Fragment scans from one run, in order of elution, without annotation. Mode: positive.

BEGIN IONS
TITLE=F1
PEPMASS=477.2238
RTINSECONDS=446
109.096 176
115.045 184
133.083 168
137.129 115
144.085 188
151.069 142
167.013 126
203.182 172
209.050 122
224.166 172
243.156 88
283.173 168
297.228 115
305.203 134
308.151 126
319.108 111
343.230 107
344.159 122
359.213 149
384.322 149
392.287 119
398.181 122
412.246 130
433.159 107
434.842 111
449.294 168
459.312 145
460.328 130
474.282 126
474.313 172
474.811 180
475.232 126
475.275 207
475.317 249
477.225 999
END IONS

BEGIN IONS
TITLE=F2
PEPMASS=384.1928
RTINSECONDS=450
98.961 24
119.964 31
127.031 30
135.109 32
175.998 37
227.117 21
229.082 29
229.736 22
231.068 23
245.087 24
247.082 25
272.067 72
272.261 21
273.067 26
275.135 25
296.135 21
302.954 31
310.900 22
312.818 28
322.715 24
328.125 26
330.704 26
336.363 26
338.345 28
339.798 22
341.194 22
345.231 22
350.333 22
356.288 28
368.398 23
371.936 22
381.861 23
382.191 23
382.440 20
384.193 999
END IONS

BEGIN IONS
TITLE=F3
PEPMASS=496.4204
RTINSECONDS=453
116.974 270
125.127 248
133.086 317
133.111 201
177.113 243
202.179 238
204.085 285
221.137 238
230.201 233
247.170 196
252.128 201
283.172 275
284.180 243
294.244 196
308.071 196
317.137 206
351.190 275
364.250 238
367.120 264
373.219 380
375.217 201
379.240 227
429.460 217
435.191 206
435.274 206
437.206 243
441.206 254
477.847 264
478.325 222
479.394 999
480.393 243
481.434 233
493.340 233
494.355 233
494.418 201
496.417 264
END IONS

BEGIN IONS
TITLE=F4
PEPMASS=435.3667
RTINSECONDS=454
117.095 250
127.143 191
133.082 173
134.088 177
158.010 191
164.012 191
166.055 177
177.112 168
186.967 164
191.096 141
197.226 159
214.888 236
223.157 200
231.132 241
239.146 799
240.152 191
273.233 150
285.283 259
306.153 200
311.289 154
329.311 245
330.291 150
339.292 182
347.167 232
347.323 204
369.295 486
369.328 191
391.332 213
411.454 173
412.395 150
417.320 186
419.228 141
419.257 154
433.238 173
433.287 300
435.371 999
END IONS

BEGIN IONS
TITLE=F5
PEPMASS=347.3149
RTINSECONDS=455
90.898 392
118.857 272
121.108 400
127.145 368
133.085 591
133.143 96
151.093 999
228.784 312
235.986 208
281.132 216
285.268 288
287.153 184
287.241 304
293.125 216
293.187 376
301.204 344
302.213 368
306.020 280
308.200 248
325.204 264
345.083 344
345.131 192
345.197 456
345.244 352
347.311 727
END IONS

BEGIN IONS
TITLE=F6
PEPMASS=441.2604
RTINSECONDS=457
95.079 108
128.013 124
159.065 108
183.128 62
202.133 108
214.899 105
215.183 124
251.244 94
261.166 60
272.842 66
282.190 99
285.843 110
287.210 82
291.193 80
291.217 53
304.234 62
307.184 78
308.976 76
316.118 50
325.183 89
333.060 80
337.301 71
355.166 94
361.332 85
372.174 55
372.224 103
381.297 101
398.130 103
425.276 76
425.365 133
438.114 53
439.181 87
439.208 62
439.293 80
439.321 103
441.262 999
END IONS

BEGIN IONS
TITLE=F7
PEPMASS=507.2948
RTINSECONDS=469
105.064 122
130.998 119
140.062 110
144.049 133
144.142 116
149.041 96
179.874 93
219.089 162
235.128 122
267.117 130
289.163 90
295.197 125
299.277 139
315.771 101
344.204 142
360.651 180
373.438 125
381.317 87
383.313 93
410.325 122
423.207 107
427.340 999
428.342 429
428.389 174
429.355 211
430.939 84
431.860 110
438.760 90
442.055 107
449.793 133
492.310 104
503.322 104
504.349 119
505.345 292
505.389 90
END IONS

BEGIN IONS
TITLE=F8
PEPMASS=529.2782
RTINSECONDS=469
124.081 88
142.938 98
239.148 94
255.120 52
281.222 60
284.354 52
295.150 57
295.193 60
313.199 51
329.919 67
330.281 55
338.227 57
359.315 65
378.950 52
385.154 57
404.340 122
405.221 55
413.261 56
425.316 65
431.277 59
450.385 84
454.260 61
461.332 59
463.334 57
474.105 56
489.823 71
497.321 60
502.215 60
504.041 66
526.266 65
526.298 53
526.353 55
527.328 67
527.367 52
527.418 60
529.278 999
END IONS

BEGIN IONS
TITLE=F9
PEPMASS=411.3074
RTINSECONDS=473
96.899 304
109.098 297
134.996 210
138.035 427
163.137 340
185.132 369
219.168 405
240.085 130
244.163 369
256.760 203
279.201 405
351.280 311
355.834 282
369.652 181
371.081 130
371.219 109
372.754 246
394.398 268
407.255 224
409.211 326
409.263 348
409.302 246
409.354 261
411.307 999
END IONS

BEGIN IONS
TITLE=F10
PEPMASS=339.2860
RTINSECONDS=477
103.038 59
104.018 43
122.162 46
134.996 56
139.984 46
143.086 83
151.142 63
157.004 72
171.023 59
171.080 40
247.132 43
265.250 43
280.985 46
295.184 69
295.303 46
299.160 61
301.145 71
311.359 55
337.106 50
337.195 63
339.285 999
END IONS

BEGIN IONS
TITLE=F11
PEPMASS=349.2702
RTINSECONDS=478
210.179 75
256.119 60
270.749 81
306.243 79
307.181 75
321.208 54
324.760 103
331.298 58
333.264 18
337.667 48
337.828 79
347.056 95
347.261 95
347.326 62
349.270 999
END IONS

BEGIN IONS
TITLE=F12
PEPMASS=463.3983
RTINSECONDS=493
127.145 230
133.082 136
137.838 193
141.164 148
151.101 115
152.099 173
177.110 214
194.906 123
195.131 140
214.897 160
219.095 115
239.087 201
239.148 271
267.133 99
279.200 177
310.020 152
313.313 288
314.337 140
326.221 140
341.301 136
357.334 127
372.916 177
377.194 148
378.799 90
382.227 156
383.227 185
396.029 140
398.345 160
400.206 136
407.243 136
409.273 136
419.384 169
460.379 160
461.246 156
461.328 164
463.401 999
END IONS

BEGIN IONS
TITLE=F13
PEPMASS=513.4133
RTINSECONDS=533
135.118 50
213.042 57
215.890 47
218.112 26
226.955 45
242.930 47
293.896 35
309.995 36
315.008 34
332.886 55
336.166 44
358.806 40
359.017 45
360.032 43
362.923 45
376.973 36
385.435 40
385.971 39
422.311 34
432.100 52
446.081 34
466.944 44
467.223 36
468.342 35
487.325 55
488.657 63
496.887 26
505.333 28
508.429 25
509.862 165
510.361 219
510.733 75
510.861 120
511.138 44
511.352 166
513.412 999
END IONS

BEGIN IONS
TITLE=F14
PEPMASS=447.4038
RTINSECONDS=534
110.144 216
117.086 234
127.143 216
135.000 240
156.174 296
166.794 278
174.941 234
175.132 247
176.151 253
193.148 179
195.114 290
197.225 586
233.185 278
233.976 253
244.014 210
251.177 222
255.264 561
256.268 709
268.990 265
297.733 265
309.985 197
331.309 247
335.127 240
348.935 265
363.199 191
375.101 197
381.315 382
391.212 271
401.042 321
406.970 290
422.384 278
444.809 284
445.176 240
445.289 333
445.338 290
447.408 999
END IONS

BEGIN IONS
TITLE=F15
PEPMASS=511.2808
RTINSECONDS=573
77.095 65
133.097 128
134.993 105
142.937 999
143.022 133
144.940 108
144.949 125
175.030 79
175.149 99
185.129 176
226.955 244
249.157 114
255.231 108
294.948 82
296.149 131
360.073 128
387.230 125
396.936 97
399.079 97
427.179 94
430.909 108
447.187 111
469.320 85
470.381 136
479.846 114
508.325 94
509.196 116
509.286 116
509.335 114
511.287 480
END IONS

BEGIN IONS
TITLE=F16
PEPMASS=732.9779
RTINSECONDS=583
83.908 154
135.000 121
202.924 108
233.775 134
263.875 129
270.976 257
285.924 111
306.892 119
307.251 124
323.742 126
327.221 114
345.934 146
377.990 119
428.216 134
506.913 124
527.248 116
538.267 111
610.929 146
644.940 134
665.421 129
669.490 156
669.987 129
676.461 124
698.483 903
698.985 999
699.401 134
699.483 381
699.995 189
700.064 141
704.039 124
709.483 121
724.055 126
729.453 189
729.981 141
731.052 336
732.971 257
END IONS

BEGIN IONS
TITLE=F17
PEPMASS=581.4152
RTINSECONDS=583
160.822 66
164.923 68
210.942 73
242.924 70
244.975 90
301.090 72
325.352 72
424.887 66
431.914 68
442.830 88
445.943 64
447.909 73
459.197 70
468.829 66
470.939 64
516.927 66
537.031 70
552.343 68
562.015 75
573.251 91
576.185 63
576.218 91
578.351 95
578.935 68
579.180 64
579.289 79
579.345 150
579.363 154
579.495 156
581.415 999
END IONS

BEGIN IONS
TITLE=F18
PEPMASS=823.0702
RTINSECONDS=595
104.954 282
158.965 324
227.159 208
265.963 236
270.982 352
315.011 199
347.894 217
355.065 227
408.239 222
463.321 199
503.973 199
504.246 199
594.426 208
634.851 231
661.893 208
698.858 213
759.899 273
774.205 208
779.002 213
786.278 314
792.577 227
793.504 277
797.737 213
803.491 250
806.879 213
819.352 203
819.392 208
819.877 254
820.024 231
820.093 208
820.570 555
820.601 217
821.096 254
821.374 310
821.533 217
823.063 999
END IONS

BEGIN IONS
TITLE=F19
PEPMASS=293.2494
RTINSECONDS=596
84.957 82
102.035 127
102.980 105
140.107 95
141.848 26
142.121 95
158.113 88
158.958 205
159.148 62
160.091 69
160.131 999
160.930 26
161.138 118
161.889 30
162.142 84
186.967 30
224.095 71
224.969 73
226.958 80
244.104 75
273.207 95
291.139 73
END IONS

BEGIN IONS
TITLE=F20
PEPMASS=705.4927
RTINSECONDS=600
158.961 156
226.948 101
265.033 114
268.006 68
268.817 140
292.966 153
300.987 120
304.922 182
348.790 111
372.908 78
430.909 104
498.903 156
541.249 160
554.885 127
566.870 130
566.917 111
567.870 81
569.298 94
571.389 127
579.179 146
597.954 94
632.918 143
669.451 104
670.002 163
681.408 146
693.456 94
699.774 91
701.548 137
702.488 101
702.561 231
702.578 250
702.857 127
703.401 101
703.536 202
703.686 81
705.484 999
END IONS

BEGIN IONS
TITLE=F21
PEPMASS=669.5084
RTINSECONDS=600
249.754 138
435.852 144
444.905 129
537.933 161
620.359 184
630.202 181
632.468 169
632.941 178
633.368 144
633.468 126
636.613 158
642.975 141
648.791 184
650.220 155
650.343 161
657.039 146
658.105 190
659.868 175
660.021 155
660.967 155
665.400 158
666.052 175
666.103 166
667.026 181
667.055 135
667.540 672
669.503 999
END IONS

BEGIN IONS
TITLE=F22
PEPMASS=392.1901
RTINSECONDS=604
114.894 87
122.922 67
151.120 64
165.978 101
190.038 85
190.911 60
195.971 76
258.900 85
298.279 119
304.744 46
307.889 71
330.288 62
336.074 78
339.047 140
341.194 62
344.687 87
346.189 87
348.158 108
349.864 90
362.187 106
363.195 115
389.289 83
389.973 55
390.259 99
392.191 999
END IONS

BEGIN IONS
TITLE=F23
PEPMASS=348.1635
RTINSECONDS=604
112.891 365
165.965 372
166.947 262
167.968 262
168.159 175
180.940 248
199.192 36
203.937 328
262.718 408
310.721 423
345.989 270
346.223 387
348.164 999
END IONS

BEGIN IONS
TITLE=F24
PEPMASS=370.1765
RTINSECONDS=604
174.003 48
232.890 274
265.951 258
268.247 258
283.275 250
285.988 548
286.951 242
301.961 282
302.934 370
321.915 354
321.958 250
324.326 314
331.160 210
337.141 443
360.980 210
368.427 596
370.171 999
END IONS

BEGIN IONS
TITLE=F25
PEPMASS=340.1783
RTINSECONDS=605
109.096 257
122.922 217
184.818 211
195.971 154
236.956 80
249.943 154
258.907 223
273.954 200
293.139 183
296.293 211
301.215 320
306.219 217
338.296 268
340.177 999
END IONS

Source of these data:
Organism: Homo sapiens
Acquired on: maXis
Study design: Skin swabs from many body sites of two healthy volunteers were analysed by LC-MS/MS to map the molecular composition of the skin surface in 3D. Beauty products used by the subjects and blanks are also included.
Material: skin swab
Clinical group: healthy
Method: electrospray ionization (positive), C18 reverse phase, maXis Impact
Extract: ethanol-water (1:1)
Study: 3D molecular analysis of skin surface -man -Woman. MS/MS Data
